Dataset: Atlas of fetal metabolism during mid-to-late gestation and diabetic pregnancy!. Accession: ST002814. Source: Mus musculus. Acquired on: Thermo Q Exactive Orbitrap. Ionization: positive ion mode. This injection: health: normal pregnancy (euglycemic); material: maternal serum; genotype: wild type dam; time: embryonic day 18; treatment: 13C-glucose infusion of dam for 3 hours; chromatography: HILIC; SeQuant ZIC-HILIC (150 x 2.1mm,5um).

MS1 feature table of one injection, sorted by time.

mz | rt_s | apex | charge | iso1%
299.053 | 644 | 1.3e5 | 1 | 21
408.032 | 644 | 1.3e5 | - | -
315.079 | 644 | 1.3e5 | 1 | 8
409.048 | 644 | 9.7e4 | - | -
599.056 | 644 | 9.7e4 | - | -
600.059 | 644 | 8.4e4 | - | -
505.007 | 644 | 7.0e4 | - | -
601.062 | 644 | 6.5e4 | - | -
409.036 | 644 | 6.5e4 | - | -
300.065 | 644 | 5.9e4 | 1 | 30
175.144 | 644 | 5.3e4 | - | -
429.011 | 644 | 5.3e4 | - | -
410.052 | 644 | 4.6e4 | - | -
506.010 | 644 | 3.8e4 | - | -
410.039 | 644 | 3.6e4 | - | -
313.033 | 644 | 3.3e4 | 1 | 32
621.039 | 644 | 3.3e4 | - | -
430.014 | 644 | 3.2e4 | 1 | 47
622.039 | 644 | 3.0e4 | - | -
136.042 | 644 | 2.9e4 | - | -
424.056 | 644 | 2.5e4 | - | -
259.040 | 644 | 2.4e4 | - | -
234.000 | 644 | 2.3e4 | - | -
272.007 | 644 | 2.3e4 | - | -
210.026 | 644 | 2.2e4 | - | -
207.061 | 644 | 2.1e4 | - | -
210.050 | 644 | 2.0e4 | - | -
317.046 | 644 | 1.9e4 | - | -
423.006 | 644 | 1.7e4 | - | -
430.027 | 644 | 1.6e4 | - | -
186.106 | 644 | 1.3e4 | - | -
426.090 | 644 | 1.2e4 | - | -
251.024 | 644 | 1.1e4 | - | -
424.010 | 644 | 1.0e4 | - | -
277.049 | 644 | 8.7e3 | - | -
157.028 | 644 | 8.2e3 | - | -
165.070 | 644 | 7.3e3 | - | -
182.023 | 644 | 7.1e3 | - | -
117.067 | 644 | 6.0e3 | - | -
166.097 | 644 | 5.8e3 | - | -
429.024 | 648 | 3.3e4 | - | -
354.006 | 648 | 3.1e4 | 1 | 34
526.989 | 648 | 2.3e4 | - | -
215.101 | 648 | 2.2e4 | - | -
136.106 | 648 | 1.8e4 | - | -
151.625 | 648 | 1.6e4 | - | -
280.017 | 648 | 6.9e3 | - | -
236.997 | 651 | 6.6e4 | 1 | 23
278.011 | 651 | 4.6e4 | - | -
133.091 | 651 | 3.5e4 | - | -
539.119 | 651 | 2.5e4 | - | -
540.122 | 651 | 1.9e4 | - | -
279.015 | 651 | 1.5e4 | - | -
447.345 | 651 | 6.0e3 | - | -
133.113 | 654 | 7.0e4 | 1 | 13
213.120 | 654 | 2.5e4 | - | -
445.069 | 654 | 2.0e4 | 1 | 47
252.971 | 654 | 1.4e4 | - | -
116.074 | 654 | 8.9e3 | - | -
421.320 | 654 | 5.2e3 | - | -
344.184 | 658 | 8.0e4 | 1 | 15
136.107 | 658 | 6.1e4 | 1 | 13
134.094 | 658 | 5.9e4 | - | -
347.092 | 658 | 4.6e4 | - | -
347.105 | 658 | 3.6e4 | 1 | 34
70.066 | 658 | 2.6e4 | - | -
369.074 | 658 | 2.0e4 | - | -
348.095 | 658 | 1.9e4 | - | -
119.081 | 658 | 1.2e4 | - | -
299.993 | 658 | 9.7e3 | - | -
370.077 | 658 | 9.0e3 | - | -
185.153 | 658 | 5.7e3 | - | -
186.112 | 658 | 5.5e3 | - | -
155.079 | 661 | 2.8e5 | 1 | 9
133.081 | 661 | 6.0e4 | 1 | 14
265.186 | 661 | 5.8e4 | - | -
163.107 | 661 | 5.7e4 | - | -
177.087 | 661 | 5.2e4 | - | -
177.061 | 661 | 4.8e4 | - | -
196.093 | 661 | 3.9e4 | - | -
195.059 | 661 | 2.7e4 | - | -
171.053 | 661 | 2.4e4 | - | -
133.118 | 661 | 2.2e4 | - | -
133.109 | 661 | 1.9e4 | - | -
133.075 | 661 | 1.6e4 | - | -
237.119 | 661 | 1.4e4 | - | -
275.036 | 661 | 1.4e4 | - | -
253.096 | 661 | 1.3e4 | - | -
253.055 | 661 | 1.3e4 | - | -
369.087 | 661 | 9.9e3 | - | -
357.248 | 661 | 9.0e3 | - | -
275.025 | 661 | 7.7e3 | - | -
252.062 | 661 | 7.0e3 | - | -
185.089 | 661 | 6.6e3 | - | -
167.106 | 661 | 6.5e3 | - | -
72.081 | 661 | 6.2e3 | - | -
117.102 | 661 | 4.6e3 | - | -
133.057 | 665 | 5.9e4 | 1 | 16
133.139 | 665 | 3.5e4 | - | -
253.042 | 665 | 1.1e4 | - | -
217.053 | 665 | 8.1e3 | - | -
235.051 | 665 | 7.6e3 | - | -
123.117 | 665 | 5.5e3 | - | -
218.149 | 668 | 7.8e3 | - | -
334.974 | 672 | 6.8e3 | - | -
258.979 | 672 | 6.7e3 | - | -
274.273 | 672 | 4.8e3 | - | -
162.112 | 672 | 3.4e3 | - | -
189.134 | 675 | 1.5e5 | 1 | 8
330.072 | 675 | 3.5e3 | - | -
154.990 | 679 | 8.5e3 | - | -
375.136 | 679 | 7.5e3 | - | -
375.123 | 679 | 5.9e3 | - | -
116.107 | 679 | 5.9e3 | - | -
171.120 | 679 | 4.9e3 | - | -
183.138 | 679 | 4.4e3 | - | -
200.128 | 679 | 4.3e3 | - | -
220.177 | 679 | 4.2e3 | - | -
137.096 | 679 | 3.4e3 | - | -
183.110 | 683 | 1.1e5 | 1 | 7
161.105 | 683 | 3.3e4 | - | -
205.092 | 683 | 3.0e4 | - | -
161.075 | 683 | 2.5e4 | - | -
281.086 | 683 | 2.3e4 | - | -
161.121 | 683 | 2.3e4 | - | -
162.125 | 683 | 2.2e4 | - | -
161.183 | 683 | 2.0e4 | - | -
161.136 | 683 | 1.8e4 | - | -
223.090 | 683 | 1.8e4 | - | -
144.102 | 683 | 1.8e4 | - | -
372.215 | 683 | 1.8e4 | - | -
161.123 | 683 | 1.7e4 | - | -
265.150 | 683 | 1.3e4 | - | -
224.123 | 683 | 1.1e4 | - | -
205.118 | 683 | 9.6e3 | - | -
303.068 | 683 | 9.5e3 | - | -
161.119 | 683 | 9.0e3 | - | -
281.128 | 683 | 8.2e3 | - | -
303.056 | 683 | 7.1e3 | - | -
199.084 | 683 | 6.0e3 | - | -
196.118 | 683 | 6.0e3 | - | -
322.100 | 683 | 5.7e3 | - | -
271.226 | 683 | 3.8e3 | - | -
212.105 | 686 | 1.1e4 | - | -
244.033 | 686 | 8.0e3 | - | -
353.026 | 686 | 5.5e3 | - | -
100.025 | 686 | 4.8e3 | - | -
250.037 | 690 | 2.4e4 | - | -
161.072 | 690 | 1.5e4 | - | -
143.048 | 690 | 8.0e3 | - | -
300.983 | 690 | 5.9e3 | - | -
262.906 | 690 | 5.6e3 | - | -
281.266 | 690 | 5.0e3 | - | -
183.101 | 690 | 4.7e3 | - | -
81.017 | 690 | 4.5e3 | - | -
189.123 | 690 | 4.5e3 | - | -
216.123 | 690 | 4.0e3 | - | -
187.132 | 690 | 3.7e3 | - | -
193.094 | 693 | 1.7e4 | - | -
217.950 | 693 | 1.4e4 | - | -
163.032 | 693 | 1.2e4 | - | -
197.016 | 693 | 1.0e4 | - | -
180.061 | 693 | 9.1e3 | - | -
221.017 | 693 | 7.0e3 | - | -
240.924 | 693 | 6.4e3 | - | -
164.136 | 693 | 5.7e3 | - | -
202.068 | 693 | 5.5e3 | - | -
183.097 | 693 | 5.2e3 | - | -
142.938 | 693 | 4.7e3 | - | -
163.075 | 693 | 4.6e3 | - | -
313.982 | 693 | 4.6e3 | - | -
201.112 | 693 | 4.2e3 | - | -
139.075 | 693 | 3.9e3 | - | -
283.992 | 693 | 3.7e3 | - | -
136.950 | 693 | 3.6e3 | - | -
536.164 | 693 | 3.5e3 | - | -
122.006 | 697 | 3.0e4 | 1 | 14
128.953 | 697 | 2.5e4 | - | -
164.930 | 697 | 2.4e4 | - | -
242.999 | 697 | 1.7e4 | - | -
218.984 | 697 | 1.7e4 | - | -
186.944 | 697 | 1.7e4 | - | -
223.954 | 697 | 1.7e4 | - | -
220.925 | 697 | 1.6e4 | - | -
137.984 | 697 | 1.5e4 | - | -
274.056 | 697 | 1.1e4 | - | -
158.922 | 697 | 9.8e3 | - | -
198.943 | 697 | 9.6e3 | - | -
198.001 | 697 | 9.2e3 | - | -
261.120 | 697 | 8.8e3 | - | -
162.929 | 697 | 8.3e3 | - | -
203.955 | 697 | 8.3e3 | - | -
266.966 | 697 | 8.2e3 | - | -
168.946 | 697 | 7.4e3 | - | -
312.999 | 697 | 7.3e3 | - | -
203.150 | 697 | 7.1e3 | - | -
297.960 | 697 | 7.1e3 | - | -
291.068 | 697 | 6.2e3 | - | -
332.054 | 697 | 6.2e3 | - | -
225.020 | 697 | 5.9e3 | - | -
354.035 | 697 | 5.7e3 | - | -
239.932 | 697 | 5.5e3 | - | -
319.160 | 697 | 5.2e3 | - | -
180.904 | 697 | 5.1e3 | - | -
223.986 | 697 | 5.1e3 | - | -
193.988 | 697 | 4.5e3 | - | -
177.993 | 697 | 4.4e3 | - | -
290.034 | 697 | 4.3e3 | - | -
207.124 | 697 | 4.3e3 | - | -
274.993 | 697 | 4.2e3 | - | -
212.110 | 697 | 3.7e3 | - | -
173.136 | 697 | 3.6e3 | - | -
142.948 | 700 | 7.3e4 | - | -
203.006 | 700 | 5.6e4 | 1 | 12
201.972 | 700 | 2.0e4 | - | -
120.972 | 700 | 2.0e4 | - | -
144.927 | 700 | 1.4e4 | - | -
256.058 | 700 | 8.4e3 | - | -
222.920 | 700 | 8.3e3 | - | -
197.008 | 700 | 8.3e3 | - | -
219.983 | 700 | 7.3e3 | - | -
202.921 | 700 | 7.0e3 | - | -
260.010 | 700 | 6.2e3 | - | -
280.983 | 700 | 5.9e3 | - | -
171.088 | 700 | 5.9e3 | - | -
179.027 | 700 | 5.3e3 | - | -
137.980 | 700 | 4.4e3 | - | -
96.958 | 700 | 4.4e3 | - | -
250.994 | 700 | 4.2e3 | - | -
212.033 | 700 | 4.1e3 | - | -
251.978 | 700 | 3.7e3 | - | -
400.886 | 700 | 3.7e3 | - | -
242.906 | 700 | 3.6e3 | - | -
322.909 | 700 | 3.4e3 | - | -
167.047 | 700 | 3.3e3 | - | -
275.090 | 704 | 1.4e4 | - | -
142.052 | 704 | 6.6e3 | - | -
236.072 | 704 | 6.3e3 | - | -
239.964 | 704 | 4.7e3 | - | -
273.959 | 704 | 4.1e3 | - | -
172.169 | 704 | 3.7e3 | - | -
413.118 | 708 | 5.2e3 | - | -
84.081 | 711 | 3.5e4 | - | -
284.196 | 715 | 5.2e4 | - | -
289.053 | 715 | 3.3e4 | - | -
267.058 | 715 | 2.7e4 | - | -
325.159 | 715 | 2.6e4 | - | -
428.274 | 715 | 2.2e4 | - | -
361.108 | 715 | 1.1e4 | - | -
327.336 | 715 | 1.1e4 | - | -
84.081 | 718 | 2.4e5 | 1 | 8
257.152 | 718 | 1.8e5 | 1 | 9
147.086 | 718 | 5.9e4 | - | -
226.086 | 718 | 4.4e4 | - | -
148.095 | 718 | 3.4e4 | - | -
413.176 | 718 | 2.6e4 | - | -
167.081 | 718 | 2.2e4 | - | -
260.171 | 718 | 2.1e4 | - | -
191.076 | 722 | 2.5e5 | 1 | 7
315.187 | 722 | 2.0e5 | 1 | 19
246.180 | 722 | 1.1e5 | 1 | 13
130.102 | 722 | 6.2e4 | - | -
207.050 | 722 | 4.0e4 | - | -
581.249 | 722 | 3.5e4 | - | -
212.104 | 722 | 3.3e4 | - | -
130.069 | 722 | 3.3e4 | - | -
204.134 | 722 | 3.1e4 | - | -
361.120 | 722 | 2.4e4 | - | -
335.186 | 722 | 2.2e4 | - | -
279.202 | 722 | 1.3e4 | - | -
129.102 | 725 | 2.3e5 | - | -
185.068 | 725 | 2.1e5 | 1 | 8
461.292 | 725 | 2.0e5 | 1 | 28
337.181 | 725 | 1.8e5 | 1 | 13
607.396 | 725 | 8.3e4 | 1 | 41
477.269 | 725 | 7.8e4 | 1 | 19
629.379 | 725 | 7.6e4 | 1 | 39
359.163 | 725 | 5.6e4 | - | -
559.267 | 725 | 4.6e4 | - | -
212.127 | 725 | 4.1e4 | - | -
623.374 | 725 | 4.0e4 | - | -
609.384 | 725 | 3.7e4 | - | -
112.076 | 725 | 3.6e4 | - | -
651.360 | 725 | 3.3e4 | - | -
463.279 | 725 | 3.2e4 | - | -
645.356 | 725 | 3.2e4 | - | -
317.217 | 725 | 2.7e4 | - | -
631.367 | 725 | 2.5e4 | - | -
499.250 | 725 | 2.3e4 | - | -
493.178 | 725 | 2.3e4 | - | -
435.145 | 725 | 1.9e4 | - | -
123.055 | 725 | 1.9e4 | - | -
380.181 | 725 | 1.7e4 | - | -
555.134 | 725 | 1.6e4 | - | -
101.107 | 725 | 1.6e4 | - | -
338.170 | 725 | 1.4e4 | - | -
142.122 | 725 | 1.0e4 | - | -
392.286 | 725 | 9.9e3 | - | -
147.123 | 728 | 1.6e5 | - | -
147.103 | 728 | 1.3e5 | - | -
147.127 | 728 | 9.2e4 | - | -
483.273 | 728 | 6.2e4 | 1 | 38
267.071 | 728 | 6.1e4 | - | -
475.168 | 728 | 4.8e4 | - | -
130.104 | 728 | 4.4e4 | - | -
130.092 | 728 | 3.6e4 | - | -
74.024 | 728 | 2.8e4 | - | -
207.092 | 728 | 2.8e4 | - | -
131.083 | 728 | 2.3e4 | - | -
447.032 | 728 | 1.8e4 | - | -
169.071 | 728 | 1.6e4 | - | -
391.184 | 728 | 1.4e4 | - | -
345.047 | 728 | 1.3e4 | - | -
170.091 | 728 | 1.3e4 | - | -
228.118 | 728 | 1.2e4 | - | -
331.173 | 728 | 1.1e4 | - | -
111.092 | 728 | 1.1e4 | - | -
147.120 | 732 | 2.5e5 | - | -
147.100 | 732 | 1.8e5 | - | -
147.129 | 732 | 1.6e5 | - | -
147.126 | 732 | 1.5e5 | - | -
174.123 | 732 | 8.1e4 | - | -
413.163 | 732 | 6.1e4 | 1 | 21
130.071 | 732 | 4.2e4 | - | -
130.046 | 732 | 3.8e4 | - | -
340.189 | 732 | 3.6e4 | - | -
212.130 | 732 | 3.4e4 | - | -
435.158 | 732 | 3.2e4 | - | -
212.011 | 732 | 2.9e4 | - | -
169.153 | 732 | 1.7e4 | - | -
143.081 | 732 | 1.6e4 | - | -
212.074 | 732 | 1.5e4 | - | -
147.095 | 735 | 2.5e5 | - | -
337.168 | 735 | 6.2e4 | - | -
331.164 | 735 | 5.6e4 | - | -
213.094 | 735 | 2.3e4 | - | -
206.066 | 735 | 1.9e4 | - | -
347.073 | 735 | 1.9e4 | - | -
505.254 | 735 | 1.7e4 | - | -
353.145 | 735 | 1.5e4 | - | -
115.075 | 735 | 1.1e4 | - | -
210.108 | 738 | 9.7e4 | - | -
251.134 | 738 | 8.7e4 | - | -
267.112 | 738 | 4.5e4 | - | -
173.109 | 738 | 2.9e4 | - | -
369.055 | 738 | 2.3e4 | - | -
253.132 | 738 | 1.6e4 | - | -
130.050 | 738 | 1.6e4 | - | -
469.014 | 738 | 1.1e4 | - | -
209.074 | 742 | 7.5e4 | - | -
267.058 | 742 | 2.9e4 | - | -
231.069 | 742 | 2.0e4 | - | -
285.068 | 742 | 1.4e4 | - | -
159.076 | 745 | 1.1e4 | - | -
175.110 | 748 | 2.7e5 | - | -
175.056 | 748 | 2.6e5 | - | -
175.152 | 748 | 6.9e4 | - | -
175.138 | 748 | 3.7e4 | - | -
343.205 | 748 | 2.1e4 | - | -
365.187 | 748 | 1.9e4 | - | -
128.070 | 748 | 1.4e4 | - | -
82.014 | 748 | 1.2e4 | - | -
212.053 | 748 | 9.2e3 | - | -
175.143 | 752 | 3.7e5 | 1 | 8
175.179 | 752 | 2.9e5 | 1 | 10
175.091 | 752 | 2.9e5 | 1 | 13
175.107 | 752 | 7.8e4 | - | -
70.065 | 752 | 6.0e4 | - | -
175.099 | 752 | 4.9e4 | - | -
214.099 | 752 | 3.8e4 | - | -
188.128 | 752 | 2.6e4 | - | -
201.159 | 752 | 2.5e4 | - | -
143.106 | 752 | 2.5e4 | - | -
317.059 | 752 | 2.4e4 | - | -
343.193 | 752 | 1.7e4 | - | -
168.123 | 752 | 1.7e4 | - | -
174.112 | 752 | 1.5e4 | - | -
408.187 | 752 | 1.4e4 | - | -
277.198 | 752 | 1.3e4 | - | -
156.102 | 752 | 1.2e4 | - | -
295.118 | 752 | 1.1e4 | - | -
174.149 | 752 | 1.0e4 | - | -
284.294 | 752 | 9.0e3 | - | -
185.117 | 752 | 8.9e3 | - | -
238.179 | 752 | 8.0e3 | - | -
349.229 | 755 | 3.1e5 | 1 | 21
386.205 | 755 | 2.9e5 | 1 | 18
158.092 | 755 | 1.8e5 | 1 | 8
178.128 | 755 | 1.7e5 | 1 | 22
219.108 | 755 | 1.5e5 | 1 | 8
238.114 | 755 | 1.5e5 | 1 | 14
371.211 | 755 | 1.4e5 | 1 | 24
213.074 | 755 | 5.7e4 | - | -
237.080 | 755 | 5.6e4 | - | -
176.146 | 755 | 3.5e4 | - | -
523.341 | 755 | 2.5e4 | - | -
179.090 | 755 | 2.3e4 | - | -
235.097 | 755 | 2.0e4 | - | -
155.106 | 755 | 2.0e4 | - | -
223.096 | 755 | 1.8e4 | - | -
